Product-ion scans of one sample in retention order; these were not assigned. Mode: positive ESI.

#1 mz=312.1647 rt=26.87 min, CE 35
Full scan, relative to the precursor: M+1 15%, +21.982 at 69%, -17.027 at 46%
ProductMz|norm. int.
197.1882|57
241.2372|57
265.9499|91
268.2039|64
276.7108|232
284.0067|63
292.0893|69
294.0098|999
295.0343|125
302.8606|172

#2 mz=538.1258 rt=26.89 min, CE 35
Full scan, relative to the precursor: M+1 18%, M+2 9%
ProductMz|norm. int.
231.0877|55
306.1191|84
334.1090|999
335.0912|150
409.1177|834
410.0974|134
520.1593|105

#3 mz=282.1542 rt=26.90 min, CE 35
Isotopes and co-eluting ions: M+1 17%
ProductMz|norm. int.
218.0642|49
228.9219|999
235.9833|64
246.1867|67
247.2222|116
253.2202|49
264.0035|419
264.9825|219
265.9211|78
273.1827|55

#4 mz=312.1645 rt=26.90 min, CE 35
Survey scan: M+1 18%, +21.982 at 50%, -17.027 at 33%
ProductMz|norm. int.
137.0777|60
241.1223|79
266.1287|286
267.1706|63
270.9989|74
276.1179|162
277.0457|274
283.9711|77
294.1562|999
295.1507|211

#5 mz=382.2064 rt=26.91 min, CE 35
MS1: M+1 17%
ProductMz|norm. int.
149.9645|126
167.2112|197
168.1240|199
203.1125|246
221.0256|222
251.1304|597
312.0562|222
337.1934|126
365.1163|999
373.7502|187

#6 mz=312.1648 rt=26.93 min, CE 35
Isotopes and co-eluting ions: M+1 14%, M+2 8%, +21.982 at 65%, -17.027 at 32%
ProductMz|norm. int.
149.9778|169
182.0504|71
182.9936|76
253.2202|161
266.0546|193
277.1013|144
284.1933|89
293.9980|999
294.7838|66
302.9951|117

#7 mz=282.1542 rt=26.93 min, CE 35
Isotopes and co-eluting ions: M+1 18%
ProductMz|norm. int.
84.9109|282
162.9540|135
223.2602|272
229.2182|663
236.0706|137
238.1917|210
258.9854|146
264.2523|999
265.8402|373
270.7562|183

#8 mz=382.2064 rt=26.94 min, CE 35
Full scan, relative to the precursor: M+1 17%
ProductMz|norm. int.
167.9384|327
221.0118|147
251.1243|291
262.9523|256
294.1404|157
329.7253|155
337.1920|146
346.8147|304
347.8849|155
365.1689|999

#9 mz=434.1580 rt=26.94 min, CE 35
ProductMz|norm. int.
178.9900|118
287.1138|999
308.0874|442
359.2759|54

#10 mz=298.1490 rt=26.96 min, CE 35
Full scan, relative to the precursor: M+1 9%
ProductMz|norm. int.
120.9642|999
138.0422|333
161.9705|121
246.1255|121
254.1931|43
264.0988|61
281.3442|51
290.8228|81

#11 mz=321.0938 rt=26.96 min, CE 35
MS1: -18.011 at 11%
ProductMz|norm. int.
148.9785|299
153.9718|182
159.0960|516
200.0999|498
236.0844|339
274.1812|215
275.0250|185
285.3404|240
302.1633|586
303.1963|999

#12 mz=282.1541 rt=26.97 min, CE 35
ProductMz|norm. int.
103.0359|153
200.0638|296
228.8867|616
236.0391|108
246.1447|243
263.9902|999
264.7806|464
265.9901|260
267.7596|215
270.7461|142

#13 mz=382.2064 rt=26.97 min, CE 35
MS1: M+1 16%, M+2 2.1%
ProductMz|norm. int.
149.0289|361
167.0949|506
167.9769|495
221.0014|519
251.1180|826
293.8416|255
312.0763|350
337.1675|330
365.0124|999
365.9403|230

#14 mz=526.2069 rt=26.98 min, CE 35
ProductMz|norm. int.
300.3359|184
341.7129|215
346.3074|345
350.1746|420
352.0085|738
353.1036|843
364.0764|429
451.3627|348
506.5928|325
508.2925|999

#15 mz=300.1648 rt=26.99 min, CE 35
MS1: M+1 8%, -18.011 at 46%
ProductMz|norm. int.
120.9891|999
137.9951|187
246.1095|57
281.9129|373
282.7954|484

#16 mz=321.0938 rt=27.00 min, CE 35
ProductMz|norm. int.
122.9449|162
158.0250|170
159.0970|804
176.9593|136
200.1524|310
232.1181|122
236.2256|337
275.1126|357
284.8718|218
303.2079|999

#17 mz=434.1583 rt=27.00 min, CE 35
ProductMz|norm. int.
179.0582|125
287.0998|999
308.1601|511
359.2498|58

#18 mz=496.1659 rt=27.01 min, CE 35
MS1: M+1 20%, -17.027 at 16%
ProductMz|norm. int.
162.9362|302
207.0026|141
267.0652|701
302.7754|587
320.1118|216
320.7594|999
339.0029|473
356.0629|492
382.9678|139
478.1031|128

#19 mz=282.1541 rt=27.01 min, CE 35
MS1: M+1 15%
ProductMz|norm. int.
94.9881|405
107.0331|175
135.0560|181
230.9488|164
247.2502|513
248.3013|338
249.0029|420
265.1646|366
266.1437|999
267.0266|204

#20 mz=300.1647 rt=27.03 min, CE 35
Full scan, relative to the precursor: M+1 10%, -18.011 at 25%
ProductMz|norm. int.
102.9638|52
120.9925|999
137.9876|99
281.3042|50
282.2466|411
282.8716|262

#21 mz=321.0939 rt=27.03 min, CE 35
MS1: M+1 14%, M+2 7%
ProductMz|norm. int.
149.0912|265
158.0615|180
159.0682|589
199.9607|129
236.2044|212
274.0822|170
275.0360|307
285.1794|183
302.1829|416
303.1213|999

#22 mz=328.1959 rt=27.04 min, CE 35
ProductMz|norm. int.
102.9244|111
120.9878|999
282.8505|57
309.3199|76
310.2732|446
311.0234|147
319.2305|53

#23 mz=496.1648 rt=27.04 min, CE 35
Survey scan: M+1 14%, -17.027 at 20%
ProductMz|norm. int.
162.9176|281
207.0487|100
231.1756|86
267.0088|656
284.1278|112
302.7343|489
320.1118|190
320.8848|999
339.0477|259
356.0107|449

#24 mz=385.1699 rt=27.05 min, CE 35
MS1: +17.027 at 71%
ProductMz|norm. int.
222.1324|70
223.1601|73
252.9670|168
253.9405|59
331.3827|43
349.0429|155
349.9401|44
367.0987|999
368.0909|86
375.7104|155

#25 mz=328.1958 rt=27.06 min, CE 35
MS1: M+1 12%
ProductMz|norm. int.
102.9812|60
120.9864|999
148.9493|244
282.9154|42
309.9281|143

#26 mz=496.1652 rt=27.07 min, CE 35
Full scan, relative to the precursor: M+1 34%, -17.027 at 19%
ProductMz|norm. int.
162.8072|317
207.0156|193
267.1233|933
284.2396|141
302.9606|518
320.2338|317
320.9073|999
338.8672|596
356.0979|545
478.0132|136

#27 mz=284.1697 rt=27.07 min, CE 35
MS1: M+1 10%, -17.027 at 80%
ProductMz|norm. int.
95.0076|211
97.0951|277
109.1117|364
123.1102|247
135.0875|436
149.0454|422
249.0272|999
266.2406|936
267.0034|239
267.9973|215

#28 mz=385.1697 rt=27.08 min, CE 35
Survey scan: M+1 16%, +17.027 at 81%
ProductMz|norm. int.
169.0708|128
213.0637|166
223.0717|106
252.2344|64
253.0038|204
269.0905|64
288.2988|61
349.0916|85
367.2036|999
368.1574|63

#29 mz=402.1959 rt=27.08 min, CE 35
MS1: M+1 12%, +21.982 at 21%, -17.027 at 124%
ProductMz|norm. int.
240.0716|554
241.1401|351
261.7699|258
313.7422|244
356.1564|329
366.7776|449
384.0169|999
385.0939|467
393.1096|288
393.8562|379

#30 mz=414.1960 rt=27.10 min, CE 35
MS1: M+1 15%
ProductMz|norm. int.
132.0293|141
199.1085|999
217.0352|592
228.9675|294
259.0071|160
264.9183|192
294.9016|329
378.8400|164
396.0169|720
396.7106|401

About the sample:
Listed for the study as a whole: Petroselinum crispum, blank sample
Acquired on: LTQ-FT (Thermo Fisher Scientific)
Sample: cultivar: Paramount; tissue: shoot; organism: Petroselinum crispum; treatment: greenhouse grown
Data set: LC-MS analysis of parsley
Repository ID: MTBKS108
